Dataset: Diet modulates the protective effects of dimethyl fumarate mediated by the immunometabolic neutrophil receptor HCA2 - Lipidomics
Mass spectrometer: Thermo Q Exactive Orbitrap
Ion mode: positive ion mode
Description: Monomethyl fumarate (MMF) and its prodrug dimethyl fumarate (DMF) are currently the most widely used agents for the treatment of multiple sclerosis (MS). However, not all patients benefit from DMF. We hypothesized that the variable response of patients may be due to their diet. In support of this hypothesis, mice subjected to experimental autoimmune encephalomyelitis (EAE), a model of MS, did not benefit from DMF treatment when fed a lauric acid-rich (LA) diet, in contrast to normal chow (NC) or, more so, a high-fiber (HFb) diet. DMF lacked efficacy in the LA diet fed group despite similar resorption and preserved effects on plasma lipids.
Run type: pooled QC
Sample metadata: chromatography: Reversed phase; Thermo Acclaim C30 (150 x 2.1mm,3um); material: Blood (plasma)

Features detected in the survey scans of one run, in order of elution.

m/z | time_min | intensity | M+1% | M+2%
533.260 | 2.91 | 9.3e5 | - | -
690.439 | 2.91 | 7.5e5 | - | -
608.308 | 2.91 | 6.3e5 | - | -
745.722 | 2.91 | 6.0e5 | - | -
768.493 | 2.91 | 5.5e5 | - | -
552.341 | 2.91 | 4.4e5 | - | -
629.743 | 2.91 | 4.2e5 | 123 | -
1113.677 | 2.91 | 4.2e5 | - | -
1137.679 | 2.91 | 3.4e5 | - | -
1115.693 | 2.91 | 3.4e5 | - | -
703.454 | 2.91 | 3.4e5 | 90 | -
949.928 | 2.91 | 3.1e5 | - | -
948.589 | 2.91 | 3.1e5 | - | -
718.129 | 2.91 | 2.7e5 | - | -
509.261 | 2.94 | 2.0e6 | 27 | -
756.227 | 2.94 | 1.2e6 | 48 | -
767.233 | 2.94 | 9.8e5 | 50 | -
734.214 | 2.94 | 9.4e5 | 80 | -
755.976 | 2.94 | 8.6e5 | 115 | -
744.969 | 2.94 | 8.1e5 | 111 | -
584.307 | 2.94 | 6.7e5 | 32 | -
778.239 | 2.94 | 6.5e5 | - | -
644.752 | 2.94 | 5.9e5 | - | -
659.093 | 2.94 | 5.6e5 | 123 | -
935.596 | 2.94 | 5.2e5 | - | -
957.608 | 2.94 | 4.3e5 | 233 | -
1001.957 | 2.94 | 4.1e5 | - | -
992.614 | 2.94 | 2.9e5 | - | -
899.230 | 2.99 | 2.7e6 | 140 | -
913.905 | 2.99 | 2.2e6 | 151 | -
485.110 | 2.99 | 1.7e6 | - | -
371.099 | 2.99 | 1.6e6 | - | -
723.207 | 2.99 | 1.1e6 | 51 | -
712.201 | 2.99 | 1.1e6 | - | -
299.060 | 2.99 | 1.1e6 | - | -
734.465 | 2.99 | 1.0e6 | - | -
341.106 | 2.99 | 1.0e6 | - | -
701.194 | 2.99 | 9.7e5 | 61 | -
355.068 | 2.99 | 9.6e5 | - | -
944.935 | 2.99 | 7.9e5 | - | -
987.616 | 2.99 | 7.6e5 | - | -
711.950 | 2.99 | 7.4e5 | - | -
972.606 | 2.99 | 7.4e5 | 187 | -
700.944 | 2.99 | 7.3e5 | - | -
820.594 | 2.99 | 6.5e5 | - | -
297.080 | 2.99 | 5.2e5 | - | -
673.768 | 2.99 | 4.5e5 | 120 | -
850.198 | 2.99 | 4.5e5 | - | -
893.555 | 2.99 | 4.2e5 | - | -
767.821 | 2.99 | 4.0e5 | - | -
974.618 | 2.99 | 2.9e5 | - | -
846.867 | 2.99 | 2.3e5 | - | -
840.529 | 3.03 | 2.7e6 | 97 | -
869.559 | 3.03 | 1.3e6 | 108 | -
745.220 | 3.03 | 1.2e6 | - | -
891.571 | 3.03 | 1.1e6 | 81 | -
959.944 | 3.03 | 1.1e6 | - | -
915.918 | 3.03 | 1.1e6 | - | -
776.568 | 3.03 | 1.0e6 | - | -
958.934 | 3.03 | 9.1e5 | 110 | -
914.086 | 3.03 | 9.1e5 | - | -
667.925 | 3.03 | 7.1e5 | - | -
618.243 | 3.03 | 4.4e5 | - | -
945.604 | 3.03 | 3.8e5 | - | -
890.893 | 3.03 | 3.6e5 | - | -
869.880 | 3.07 | 2.9e6 | 124 | -
928.581 | 3.07 | 2.7e6 | 106 | -
426.355 | 3.07 | 1.9e6 | - | -
688.517 | 3.07 | 1.8e6 | 35 | -
863.319 | 3.07 | 1.6e6 | 51 | -
856.545 | 3.07 | 1.5e6 | 97 | -
943.257 | 3.07 | 1.4e6 | 189 | -
797.171 | 3.07 | 1.4e6 | - | -
586.306 | 3.07 | 1.3e6 | - | -
841.338 | 3.07 | 1.3e6 | - | -
690.188 | 3.07 | 1.2e6 | - | -
835.521 | 3.07 | 1.1e6 | - | -
879.214 | 3.07 | 1.1e6 | - | -
864.538 | 3.07 | 7.5e5 | - | -
849.864 | 3.07 | 7.0e5 | - | -
534.292 | 3.11 | 3.7e6 | 26 | -
1029.621 | 3.11 | 2.8e6 | 52 | 23
811.178 | 3.11 | 2.8e6 | 73 | -
855.204 | 3.11 | 2.8e6 | 161 | -
1081.634 | 3.11 | 2.8e6 | 63 | -
1535.995 | 3.11 | 2.7e6 | - | -
884.555 | 3.11 | 2.6e6 | 166 | -
1027.158 | 3.11 | 2.5e6 | - | -
765.983 | 3.11 | 2.3e6 | - | -
1003.153 | 3.11 | 1.8e6 | - | -
644.490 | 3.11 | 1.8e6 | - | -
871.892 | 3.11 | 1.3e6 | - | -
848.047 | 3.11 | 1.1e6 | - | -
1055.633 | 3.11 | 1.0e6 | - | -
1015.153 | 3.11 | 9.9e5 | - | -
842.541 | 3.11 | 9.2e5 | - | -
826.033 | 3.11 | 8.2e5 | - | -
820.180 | 3.11 | 7.7e5 | 157 | -
803.518 | 3.11 | 7.0e5 | - | -
745.975 | 3.11 | 6.6e5 | - | -
